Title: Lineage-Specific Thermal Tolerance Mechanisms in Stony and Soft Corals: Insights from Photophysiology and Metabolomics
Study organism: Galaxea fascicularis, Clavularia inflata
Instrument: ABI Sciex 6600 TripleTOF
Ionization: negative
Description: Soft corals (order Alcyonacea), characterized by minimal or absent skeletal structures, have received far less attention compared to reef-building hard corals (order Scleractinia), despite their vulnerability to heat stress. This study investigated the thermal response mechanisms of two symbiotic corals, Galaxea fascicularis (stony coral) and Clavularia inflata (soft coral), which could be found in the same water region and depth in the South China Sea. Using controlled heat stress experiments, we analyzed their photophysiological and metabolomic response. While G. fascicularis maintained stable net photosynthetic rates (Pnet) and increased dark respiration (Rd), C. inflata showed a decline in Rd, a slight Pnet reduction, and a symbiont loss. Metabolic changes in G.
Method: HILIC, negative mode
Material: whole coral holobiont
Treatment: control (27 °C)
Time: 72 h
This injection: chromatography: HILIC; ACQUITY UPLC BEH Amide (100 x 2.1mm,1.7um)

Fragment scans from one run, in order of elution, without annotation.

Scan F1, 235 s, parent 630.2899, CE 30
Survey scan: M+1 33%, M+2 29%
570.2721;100,
586.2950;44,
570.3206;27,
570.2429;11

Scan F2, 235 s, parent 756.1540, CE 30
669.1289;100,
581.1526;59,
625.1381;35,
431.0137;15,
136.9921;4

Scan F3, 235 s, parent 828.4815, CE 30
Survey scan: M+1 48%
828.4865;100,
798.4777;2,
798.4548;2,
810.5029;1

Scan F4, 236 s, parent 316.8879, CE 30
159.0142;100,
217.0027;50,
59.0146;38,
256.9791;25,
174.9919;20,
141.0049;12,
194.9051;10,
173.0141;9,
156.9836;8,
115.0249;7,
116.9273;6,
176.8970;5

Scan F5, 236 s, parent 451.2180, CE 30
421.2026;100,
407.1988;98,
407.1804;89,
186.1234;85,
306.1808;77,
403.1890;71,
258.1183;57,
145.0102;48,
74.0249;23,
73.0430;23,
433.2000;18,
390.9236;18,
59.0150;14

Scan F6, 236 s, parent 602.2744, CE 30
515.2351;100,
152.9923;65,
602.2748;22,
515.2606;20

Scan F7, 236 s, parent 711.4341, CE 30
711.4404;100,
649.8146;4

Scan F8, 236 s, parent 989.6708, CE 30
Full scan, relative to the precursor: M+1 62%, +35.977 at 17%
989.6808;100,
986.5472;5

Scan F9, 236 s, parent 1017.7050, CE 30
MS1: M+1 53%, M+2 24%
1017.7079;100,
1017.7295;22,
1017.7698;11

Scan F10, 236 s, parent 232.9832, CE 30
154.9499;100

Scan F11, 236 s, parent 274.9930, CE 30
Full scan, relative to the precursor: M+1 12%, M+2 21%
174.9364;100,
238.9732;78,
159.0021;51,
59.0156;43,
214.9758;30,
256.9762;24,
117.0020;22,
98.9962;10

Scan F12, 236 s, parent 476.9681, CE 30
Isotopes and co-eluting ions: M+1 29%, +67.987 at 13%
318.9877;100,
318.9982;33

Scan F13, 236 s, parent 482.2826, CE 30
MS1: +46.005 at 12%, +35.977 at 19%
395.2553;100,
106.9804;7,
78.9573;7

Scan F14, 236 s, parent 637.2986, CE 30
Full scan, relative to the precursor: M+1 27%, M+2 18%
637.3034;100,
593.3120;7,
593.2619;6,
245.1211;1,
152.9915;1

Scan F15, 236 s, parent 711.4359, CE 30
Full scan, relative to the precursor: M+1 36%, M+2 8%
711.4432;100,
709.1443;1,
427.2729;1

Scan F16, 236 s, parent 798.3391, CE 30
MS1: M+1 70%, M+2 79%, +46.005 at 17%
780.3381;100,
768.3271;86,
798.3441;69,
768.3608;27

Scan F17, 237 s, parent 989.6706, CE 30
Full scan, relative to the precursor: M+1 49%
989.6978;100,
989.6654;81,
989.7842;8

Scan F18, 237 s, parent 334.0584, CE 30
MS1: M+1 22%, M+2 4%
260.0214;100,
209.0488;58,
221.2600;50,
274.0431;33,
228.9551;30,
223.9840;25,
228.1553;20,
226.2432;20,
223.7614;20,
261.0114;16,
225.7928;15,
165.0654;13,
150.0292;12,
227.0523;10,
221.8804;10

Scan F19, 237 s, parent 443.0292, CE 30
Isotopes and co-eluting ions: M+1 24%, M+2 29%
159.0142;100,
217.0075;78,
356.9926;75,
216.9943;58,
301.0215;34

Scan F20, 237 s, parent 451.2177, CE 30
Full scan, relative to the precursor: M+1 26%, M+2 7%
407.1882;100,
258.1085;43,
421.2089;41,
407.1738;40,
363.2092;27,
257.1659;18,
451.2198;12,
74.0220;5

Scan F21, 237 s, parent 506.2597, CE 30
506.2639;100,
506.2844;67

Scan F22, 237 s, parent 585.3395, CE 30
585.3342;100,
585.3048;36

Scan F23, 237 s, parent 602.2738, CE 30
515.2453;100,
152.9976;14

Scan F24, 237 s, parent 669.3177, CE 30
669.3268;100,
547.2464;23

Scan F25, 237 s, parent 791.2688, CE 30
791.2632;100

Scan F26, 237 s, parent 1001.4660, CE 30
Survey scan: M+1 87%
1001.4613;100,
1001.4902;26

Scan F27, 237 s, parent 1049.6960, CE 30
989.6779;100,
1018.4069;9,
989.7356;4

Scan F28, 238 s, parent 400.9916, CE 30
357.2083;100,
256.2033;79,
186.1274;75,
313.2279;65,
357.2301;52,
169.0962;36,
371.1765;35,
130.0872;31,
73.0385;31,
371.2271;28,
314.9738;26,
312.8816;19,
339.2433;13,
143.1204;13,
313.2137;13,
208.1428;11,
59.0148;10,
87.0558;7

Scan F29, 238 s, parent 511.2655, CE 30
266.1064;100,
129.1006;14

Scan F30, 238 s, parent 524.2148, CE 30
437.2647;100,
152.9945;36,
494.2108;24,
524.2196;9,
153.0052;7,
59.0150;4

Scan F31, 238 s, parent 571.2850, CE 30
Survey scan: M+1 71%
571.2871;100,
255.2310;7,
241.0155;5,
391.2153;5

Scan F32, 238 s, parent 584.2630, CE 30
497.2125;100

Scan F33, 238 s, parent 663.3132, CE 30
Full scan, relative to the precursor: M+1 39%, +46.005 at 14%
663.3117;100

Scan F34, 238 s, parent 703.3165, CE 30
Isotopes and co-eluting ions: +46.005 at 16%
415.1337;100,
415.1566;80

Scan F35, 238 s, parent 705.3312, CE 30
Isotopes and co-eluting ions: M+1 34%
415.1333;100,
415.1635;38,
307.1985;7,
119.0346;6

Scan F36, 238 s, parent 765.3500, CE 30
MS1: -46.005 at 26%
307.1966;100,
415.1514;92,
705.3222;88,
672.2541;37,
705.3524;25

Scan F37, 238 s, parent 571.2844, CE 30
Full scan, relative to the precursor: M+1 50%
571.2856;100,
535.7972;7,
152.9925;6,
391.2163;5,
315.0560;4,
527.3238;4,
255.2311;1

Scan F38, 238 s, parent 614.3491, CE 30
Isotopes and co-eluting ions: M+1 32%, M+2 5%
614.3521;100,
584.3455;13,
596.3412;6,
356.2332;2

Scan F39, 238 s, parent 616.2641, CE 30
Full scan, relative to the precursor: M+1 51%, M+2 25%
554.2289;100,
512.2159;91,
572.2206;67,
572.2398;55,
616.2556;48,
470.1945;39,
227.1463;11,
78.9588;4

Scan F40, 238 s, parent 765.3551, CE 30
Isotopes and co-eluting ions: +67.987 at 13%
415.1457;100,
705.3315;72,
307.1859;50,
705.3482;37,
397.1282;19,
289.1852;14,
397.1503;8,
687.3317;8,
305.0857;7

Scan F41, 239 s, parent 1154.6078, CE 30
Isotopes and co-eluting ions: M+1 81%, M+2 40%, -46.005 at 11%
1154.6210;100,
136.9823;3,
1094.7454;2

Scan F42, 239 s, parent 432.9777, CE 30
370.9407;100,
350.9295;60,
372.9574;54,
372.9367;46,
256.9769;26,
59.0164;18,
290.9117;14

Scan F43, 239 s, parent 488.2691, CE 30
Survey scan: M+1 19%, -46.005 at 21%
444.2452;100,
488.2655;56,
400.2187;14,
400.2397;6

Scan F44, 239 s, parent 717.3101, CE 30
717.3876;100

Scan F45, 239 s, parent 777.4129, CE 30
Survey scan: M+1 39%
777.4124;100,
777.4473;25

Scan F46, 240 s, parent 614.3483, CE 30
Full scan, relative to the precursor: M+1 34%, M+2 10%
614.3561;100,
584.3481;13,
570.3196;5,
596.3392;3,
584.3359;3

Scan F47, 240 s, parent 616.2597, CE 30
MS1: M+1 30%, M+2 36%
554.2347;100,
572.2391;96,
616.2527;31,
512.2125;30,
512.2361;12

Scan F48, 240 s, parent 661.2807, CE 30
481.2391;100

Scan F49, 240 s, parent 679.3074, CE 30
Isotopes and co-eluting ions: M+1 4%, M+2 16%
470.1642;100,
679.3161;56,
481.2345;54,
345.2348;51,
620.3211;46,
393.2451;37,
661.2805;32,
59.0150;19,
241.0124;10

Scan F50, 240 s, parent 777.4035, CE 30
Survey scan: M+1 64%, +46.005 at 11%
777.4061;100

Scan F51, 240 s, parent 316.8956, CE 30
217.0058;100,
159.0145;93,
59.0149;42,
230.9535;19,
256.9823;17,
173.0154;17,
238.9827;17,
194.9009;16,
115.0263;15,
256.9964;15,
141.0032;15,
174.9956;12,
256.9304;7,
298.9915;7,
201.0244;7

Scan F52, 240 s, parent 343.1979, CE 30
201.0226;100,
59.0149;43,
157.0312;8,
283.2669;6,
130.0850;5,
113.0386;4

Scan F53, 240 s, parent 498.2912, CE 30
498.2891;100,
454.2498;89,
59.0112;23

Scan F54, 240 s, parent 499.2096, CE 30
395.1593;100,
377.1548;81,
436.9062;70,
462.8757;54,
455.1880;54,
399.0029;50,
372.9614;49,
59.0211;26,
437.1638;18,
356.9762;16

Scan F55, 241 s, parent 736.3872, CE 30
736.3929;100

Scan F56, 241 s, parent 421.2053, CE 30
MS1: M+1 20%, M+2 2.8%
259.1461;100,
377.1802;78,
228.1060;57,
377.1561;38,
74.0232;29,
220.1059;27,
146.0647;25,
333.1976;24,
377.1966;20,
59.0148;19,
127.0901;12,
73.0424;11,
173.0921;10,
360.9737;10,
361.0004;10,
342.9622;10,
320.9829;5,
303.1313;5

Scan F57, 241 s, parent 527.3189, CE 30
401.9910;100,
59.0144;89,
394.1947;66,
130.0845;19

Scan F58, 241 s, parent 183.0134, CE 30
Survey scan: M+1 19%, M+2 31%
109.0196;100,
42.0005;83,
100.9736;64

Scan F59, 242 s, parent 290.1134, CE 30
216.1131;100,
61.9870;89,
131.0480;39

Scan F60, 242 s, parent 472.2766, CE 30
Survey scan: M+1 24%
428.2527;100,
186.1225;9,
472.2805;7,
384.2508;6
